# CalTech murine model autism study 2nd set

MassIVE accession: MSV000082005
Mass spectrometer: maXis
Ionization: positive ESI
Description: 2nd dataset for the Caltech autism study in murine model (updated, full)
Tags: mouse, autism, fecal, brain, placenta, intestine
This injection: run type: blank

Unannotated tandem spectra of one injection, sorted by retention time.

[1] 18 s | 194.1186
121.9986  4%, 135.0442  18%, 136.0465  2%, 137.0492  4%, 163.1752  2%, 174.9951  4%, 183.8790  2%, 194.1201  100%

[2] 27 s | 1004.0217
83.0180  9%, 433.2378  12%, 475.6746  6%, 487.4205  7%, 532.1469  5%, 574.9268  6%, 575.5580  6%, 590.8286  10%, 672.9264  5%, 685.5075  6%, 713.8387  7%, 726.4750  6%, 744.7324  8%, 783.6160  6%, 792.7872  7%, 819.8494  5%, 850.5867  5%, 907.9478  5%, 922.0101  6%, 943.8788  7%, 943.9925  100%, 944.9761  29%

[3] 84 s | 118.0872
80.1473  6%, 118.0857  100%

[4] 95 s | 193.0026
128.9884  15%, 136.9553  13%, 146.9970  10%, 148.0124  5%, 151.9359  10%, 164.9841  5%, 165.0036  11%, 174.9939  16%, 183.0115  8%, 186.9584  12%, 193.0037  100%

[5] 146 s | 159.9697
88.0752  10%, 97.9656  17%, 113.9659  22%, 131.9748  27%, 135.9460  14%, 141.9491  9%, 142.9625  8%, 159.9684  100%

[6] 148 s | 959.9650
227.1358  9%, 302.0676  9%, 410.9885  11%, 427.3910  9%, 481.6959  11%, 482.9773  10%, 517.9534  9%, 553.9398  9%, 563.9638  11%, 591.7611  9%, 634.8607  12%, 654.3322  10%, 736.3342  13%, 790.0154  9%, 809.4297  8%, 819.5369  11%, 823.7648  10%, 824.3412  17%, 850.7614  9%, 852.8122  11%, 921.9887  25%, 959.9689  100%

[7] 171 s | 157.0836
92.9442  10%, 95.0834  4%, 97.0082  8%, 106.9815  6%, 114.9705  13%, 116.0091  8%, 120.0291  7%, 128.9490  9%, 146.9629  5%, 157.0853  100%

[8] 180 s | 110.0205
87.0066  53%, 90.9491  55%, 95.0117  75%, 96.0077  41%, 99.0132  100%

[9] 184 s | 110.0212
77.9719  21%, 87.0052  59%, 96.0089  100%, 98.0186  25%, 99.0137  27%, 102.9843  12%

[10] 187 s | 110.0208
84.0225  53%, 85.9977  61%, 87.0061  47%, 96.0099  100%

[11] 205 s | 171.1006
84.9574  7%, 110.9761  7%, 111.0158  7%, 129.9997  8%, 131.9897  9%, 134.9386  4%, 147.0001  5%, 147.9442  7%, 150.0141  32%, 165.0038  4%, 167.9748  6%, 171.1001  100%

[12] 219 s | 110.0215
86.0067  25%, 87.0043  100%, 88.0223  31%, 95.9955  37%, 96.0096  59%, 99.0119  40%

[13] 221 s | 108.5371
82.4833  4%, 87.0045  8%, 96.0123  17%, 97.5142  9%, 98.5121  100%

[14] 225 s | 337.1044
80.9499  6%, 118.1127  8%, 123.0561  8%, 125.0643  14%, 140.9845  8%, 195.0042  8%, 220.8760  9%, 229.0028  12%, 244.9741  5%, 254.9486  5%, 275.9688  4%, 293.1007  10%, 304.0619  5%, 308.9632  7%, 314.8735  10%, 317.0089  7%, 321.1426  9%, 328.3765  9%, 335.2184  6%, 337.1049  100%

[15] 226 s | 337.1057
140.0636  8%, 184.8393  8%, 185.9724  10%, 201.0447  7%, 223.9820  11%, 228.9524  9%, 241.9891  9%, 246.9125  8%, 256.8863  9%, 278.9016  11%, 282.8684  8%, 293.0828  10%, 293.3451  6%, 294.0751  7%, 294.2608  8%, 332.8645  11%, 337.1032  100%

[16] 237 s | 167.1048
84.9603  31%, 125.9862  17%, 130.9982  6%, 143.9982  10%, 146.0572  9%, 149.9786  7%, 162.0094  26%, 167.1049  100%

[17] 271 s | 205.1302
170.0028  6%, 178.1249  13%, 181.9782  3%, 193.0180  7%, 196.1367  2%, 205.1335  100%

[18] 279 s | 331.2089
111.1136  4%, 118.8641  2%, 140.0673  2%, 149.0252  2%, 149.0617  5%, 172.7916  4%, 174.9656  3%, 218.9145  2%, 233.0707  4%, 239.1183  3%, 245.0706  3%, 246.9971  3%, 255.0114  4%, 255.9793  3%, 256.0051  3%, 256.9901  2%, 260.9734  3%, 276.9753  2%, 292.9914  3%, 327.8355  2%, 329.1890  17%, 331.2090  100%

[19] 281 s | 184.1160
79.0244  14%, 81.0690  9%, 93.0581  16%, 97.9703  15%, 113.9643  19%, 114.9719  11%, 125.9895  12%, 140.0367  22%, 141.9617  14%, 143.0903  11%, 156.1364  40%, 159.9702  100%, 161.0979  64%, 163.0560  14%, 163.1154  35%, 165.0871  9%, 167.1239  10%, 174.0499  14%, 179.0883  10%, 179.1085  12%, 181.1028  12%, 184.1129  52%

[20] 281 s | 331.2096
142.0712  4%, 149.0615  15%, 193.1431  7%, 205.9912  6%, 211.9854  6%, 229.1071  6%, 234.9634  7%, 235.9925  7%, 245.1109  5%, 250.0010  7%, 253.7514  5%, 258.1402  8%, 261.1129  5%, 277.2151  5%, 281.0675  4%, 286.0419  4%, 298.0118  4%, 307.8740  7%, 319.9371  6%, 327.1323  8%, 329.1870  15%, 331.2088  100%

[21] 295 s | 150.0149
99.0055  10%, 105.0351  12%, 109.9821  9%, 122.0244  11%, 128.0312  14%, 131.9152  10%, 132.0037  8%, 132.1044  6%, 136.9980  10%, 138.0265  10%, 146.0388  11%, 150.0150  100%

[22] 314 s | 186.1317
75.0286  10%, 84.9613  11%, 93.0249  12%, 101.0439  12%, 102.9720  12%, 116.0297  17%, 127.0932  24%, 138.0432  15%, 143.9971  18%, 145.0999  25%, 159.9539  12%, 162.1064  15%, 163.1189  85%, 164.0587  22%, 165.0072  12%, 166.9903  12%, 168.0380  22%, 172.9941  11%, 181.0125  17%, 181.1270  74%, 181.9505  11%, 186.1326  100%

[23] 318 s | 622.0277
174.9857  4%, 214.0008  3%, 222.9693  4%, 228.9185  4%, 243.9394  5%, 245.9420  6%, 265.0277  3%, 274.9351  3%, 288.9248  4%, 331.9519  5%, 347.0562  4%, 351.9560  10%, 353.9673  5%, 360.9565  4%, 393.9452  4%, 393.9618  4%, 455.9783  4%, 476.0007  6%, 490.1895  4%, 540.0125  3%, 609.9252  4%, 622.0307  100%

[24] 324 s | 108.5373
88.5097  5%, 97.5129  15%, 98.0122  13%, 98.5128  100%, 99.0142  15%

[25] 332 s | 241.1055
176.8615  5%, 192.0149  14%, 223.1648  5%, 236.9947  8%, 241.1060  100%

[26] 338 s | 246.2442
85.1026  6%, 88.0757  5%, 98.9862  6%, 106.0895  6%, 165.0041  5%, 167.0300  7%, 191.0181  8%, 194.0170  10%, 208.8591  6%, 225.0543  5%, 226.9645  8%, 228.2336  9%, 241.1037  8%, 246.2460  100%

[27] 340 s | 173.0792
113.9633  11%, 122.0186  20%, 126.9716  12%, 131.9293  12%, 132.0057  23%, 132.9806  13%, 133.9242  32%, 149.9389  5%, 150.0134  100%, 161.0303  14%, 165.0217  5%, 167.9583  8%, 171.0247  11%, 173.0797  65%

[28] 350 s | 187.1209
138.0171  5%, 151.9782  14%, 163.9673  13%, 165.0038  9%, 165.0757  24%, 181.0075  19%, 181.9449  8%, 187.1239  100%

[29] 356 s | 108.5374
98.5141  100%, 98.5506  8%, 98.8694  5%

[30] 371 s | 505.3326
151.0755  8%, 196.0196  7%, 259.0274  7%, 277.0161  7%, 285.0717  7%, 292.9819  6%, 306.9266  12%, 311.1677  7%, 314.9152  6%, 323.9213  6%, 328.0345  6%, 352.9163  6%, 383.9457  6%, 399.9441  7%, 409.0797  8%, 418.0138  6%, 434.9340  7%, 447.4864  9%, 464.0048  6%, 466.9420  6%, 503.3294  10%, 505.3379  100%

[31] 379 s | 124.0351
80.0499  100%, 81.0700  58%, 109.0261  80%, 115.0313  73%

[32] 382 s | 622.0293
110.0778  4%, 131.9630  4%, 184.9671  4%, 228.9705  4%, 254.1616  6%, 288.9854  4%, 291.9400  5%, 332.9416  4%, 352.0141  4%, 357.9987  4%, 373.9583  4%, 393.9832  7%, 401.1708  4%, 413.9745  5%, 415.9770  4%, 426.9373  4%, 475.9990  4%, 477.9767  6%, 522.8491  4%, 540.0042  16%, 558.0200  6%, 622.0284  100%

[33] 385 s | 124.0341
113.9683  100%

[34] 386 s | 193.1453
81.0532  4%, 82.0641  18%, 83.0735  100%, 84.0797  11%, 112.0289  31%, 121.1013  7%, 125.0440  6%, 128.9842  4%, 129.9912  7%, 131.0027  4%, 133.0396  5%, 135.0461  10%, 138.1274  24%, 143.0030  6%, 151.0990  5%, 157.0780  14%, 165.0758  12%, 166.0831  6%, 171.0970  10%, 174.0791  6%, 180.0810  6%, 183.0111  7%

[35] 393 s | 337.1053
149.0108  14%, 207.9618  9%, 214.8365  11%, 214.8925  10%, 214.9979  11%, 238.9886  5%, 254.9533  5%, 262.9196  9%, 287.0457  12%, 307.8957  14%, 330.8656  6%, 332.2208  8%, 333.0089  11%, 333.0496  7%, 335.1880  11%, 335.2132  12%, 337.1021  100%

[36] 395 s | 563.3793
214.9036  2%, 273.1805  3%, 274.7469  4%, 293.9662  4%, 297.8795  3%, 304.9396  3%, 306.9647  3%, 322.9536  3%, 334.9686  3%, 437.1094  3%, 450.4405  3%, 457.4110  3%, 457.9736  3%, 461.3791  3%, 470.0080  3%, 470.5296  4%, 471.5396  3%, 506.0224  4%, 513.5697  2%, 517.0157  3%, 560.8903  3%, 563.3775  100%

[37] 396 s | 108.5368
87.0062  22%, 96.0099  100%, 98.0116  25%, 99.0140  22%

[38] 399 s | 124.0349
80.0522  100%, 96.0489  90%, 116.0044  76%

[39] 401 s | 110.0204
77.9815  46%, 77.9968  28%, 86.0073  41%, 87.0000  68%, 96.0098  100%, 97.0323  47%, 98.0145  83%, 99.0102  37%, 100.0114  47%, 106.0159  35%

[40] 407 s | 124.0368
81.0547  32%, 84.9591  39%, 106.0316  26%, 112.9632  25%, 124.0370  100%

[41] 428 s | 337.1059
145.0969  9%, 146.9959  9%, 151.0959  7%, 164.0209  7%, 167.0212  6%, 240.0894  8%, 248.0816  6%, 249.0424  11%, 251.9486  5%, 277.2160  11%, 288.9774  7%, 290.0602  4%, 293.9805  8%, 300.9997  10%, 331.2237  7%, 337.1074  100%

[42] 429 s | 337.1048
96.0749  5%, 134.8843  5%, 149.0550  7%, 164.9515  7%, 170.9711  9%, 184.9451  4%, 195.0413  5%, 202.9551  6%, 209.0337  10%, 219.1346  4%, 240.9789  6%, 249.0995  6%, 264.0163  8%, 272.9766  6%, 274.1060  5%, 285.0732  6%, 287.9748  8%, 309.0468  5%, 335.2174  13%, 337.1046  100%

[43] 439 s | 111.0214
77.9987  30%, 87.0047  52%, 96.0102  94%, 97.0091  70%, 97.0297  24%, 99.0132  100%, 99.9499  27%, 105.0167  49%, 107.0231  41%, 111.0251  38%

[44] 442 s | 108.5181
87.0054  9%, 96.0098  27%, 97.0125  11%, 98.5127  100%

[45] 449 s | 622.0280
159.9632  5%, 201.1233  4%, 204.9728  4%, 265.9267  4%, 269.9394  3%, 271.9303  5%, 274.9307  3%, 287.9458  6%, 388.9735  4%, 404.9115  3%, 413.9642  4%, 415.9717  7%, 475.9905  5%, 478.8195  4%, 495.9999  6%, 511.3222  4%, 517.9683  4%, 536.8989  4%, 540.0066  10%, 541.0107  5%, 550.4805  4%, 622.0258  100%

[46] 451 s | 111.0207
87.0005  56%, 88.0234  84%, 89.0043  47%, 90.0082  48%, 96.0119  50%, 97.0121  100%, 97.0293  44%, 99.0190  68%, 100.0137  68%, 100.8619  47%, 108.0172  48%

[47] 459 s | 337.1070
80.9482  5%, 113.0235  6%, 135.0060  8%, 172.9809  6%, 189.1664  3%, 205.9435  6%, 226.8915  5%, 242.0318  7%, 247.0450  4%, 270.9389  5%, 273.0608  7%, 276.9253  5%, 288.2540  6%, 295.0091  4%, 304.9576  9%, 315.0467  4%, 316.9432  10%, 335.2249  14%, 335.2925  6%, 337.1059  100%

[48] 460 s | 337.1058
125.0170  6%, 158.9292  7%, 159.9745  6%, 174.9538  5%, 188.9473  5%, 191.9451  9%, 193.1049  6%, 204.9573  7%, 231.9291  8%, 251.0368  6%, 253.1076  7%, 259.1701  9%, 260.9841  6%, 265.1183  7%, 278.9928  16%, 289.0677  6%, 293.9128  9%, 294.0525  9%, 310.0123  7%, 331.2249  12%, 335.1805  17%, 337.1038  100%

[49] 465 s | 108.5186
77.9961  52%, 87.0028  100%, 90.9034  32%, 96.0089  81%, 99.9444  35%

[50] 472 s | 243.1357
129.0309  25%, 155.1490  21%, 171.9752  32%, 175.0362  18%, 187.0368  17%, 196.0050  31%, 200.9615  25%, 225.1867  19%, 243.1360  100%

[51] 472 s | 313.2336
83.0228  12%, 106.0381  14%, 122.0685  11%, 131.0038  8%, 135.0063  28%, 143.1100  12%, 149.0562  8%, 203.0161  10%, 231.1494  10%, 239.0531  12%, 250.9019  9%, 256.0005  13%, 256.9814  13%, 257.9686  9%, 265.7880  6%, 275.2010  10%, 277.1026  12%, 291.9900  11%, 293.1670  8%, 293.2118  12%, 295.1551  10%, 313.2355  100%

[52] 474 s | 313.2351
82.9504  7%, 95.0488  5%, 149.0616  19%, 191.9778  11%, 202.9512  7%, 220.9155  7%, 220.9701  8%, 237.0353  7%, 246.9836  10%, 250.9292  6%, 265.0930  10%, 266.9236  7%, 270.0503  5%, 290.1611  9%, 295.2278  9%, 313.2333  100%

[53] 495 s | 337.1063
131.0038  10%, 133.0601  12%, 133.9724  12%, 139.0184  9%, 146.9982  7%, 163.0107  8%, 175.0285  9%, 197.0452  10%, 198.9155  7%, 206.9209  8%, 209.1154  12%, 221.0263  8%, 249.0130  12%, 262.1848  8%, 268.0082  11%, 277.1609  8%, 285.0786  12%, 293.1252  8%, 318.9954  11%, 329.1370  7%, 335.2331  12%, 337.1088  100%

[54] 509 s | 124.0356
112.0306  100%, 115.9677  71%

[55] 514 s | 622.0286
204.9725  5%, 227.9972  5%, 232.9303  5%, 245.9300  7%, 247.9359  5%, 271.9588  5%, 318.9219  7%, 329.9705  7%, 331.9589  7%, 349.0138  6%, 352.1450  5%, 392.9696  6%, 395.9696  5%, 413.9753  5%, 457.9990  8%, 514.2654  7%, 518.2930  6%, 537.0451  6%, 540.0023  22%, 557.2729  6%, 619.3555  8%, 622.0252  100%

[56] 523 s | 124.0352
78.0371  43%, 80.0500  52%, 106.0290  28%, 115.9648  28%, 124.0382  100%

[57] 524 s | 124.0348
84.9628  41%, 115.9650  36%, 124.0364  100%

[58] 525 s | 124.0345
80.0491  67%, 84.9611  100%, 122.0302  54%, 124.0311  50%

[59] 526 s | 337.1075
123.1159  9%, 140.0406  9%, 161.0240  9%, 175.1494  8%, 200.1015  10%, 208.9700  9%, 219.8610  8%, 220.9555  11%, 221.1177  15%, 227.0855  6%, 239.1136  14%, 244.9031  7%, 262.9766  6%, 265.1144  12%, 276.9881  8%, 283.1210  8%, 283.1559  10%, 291.8760  12%, 314.7589  11%, 319.9072  13%, 335.0951  9%, 337.1065  100%

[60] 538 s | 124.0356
80.0513  100%, 83.9583  91%, 106.0299  70%

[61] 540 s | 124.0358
78.9978  49%, 80.0501  26%, 115.9674  18%, 116.9721  44%, 124.0365  100%

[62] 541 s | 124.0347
78.0324  70%, 113.0298  88%, 124.0380  100%

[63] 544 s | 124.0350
84.9625  100%, 96.0440  71%, 116.9730  71%
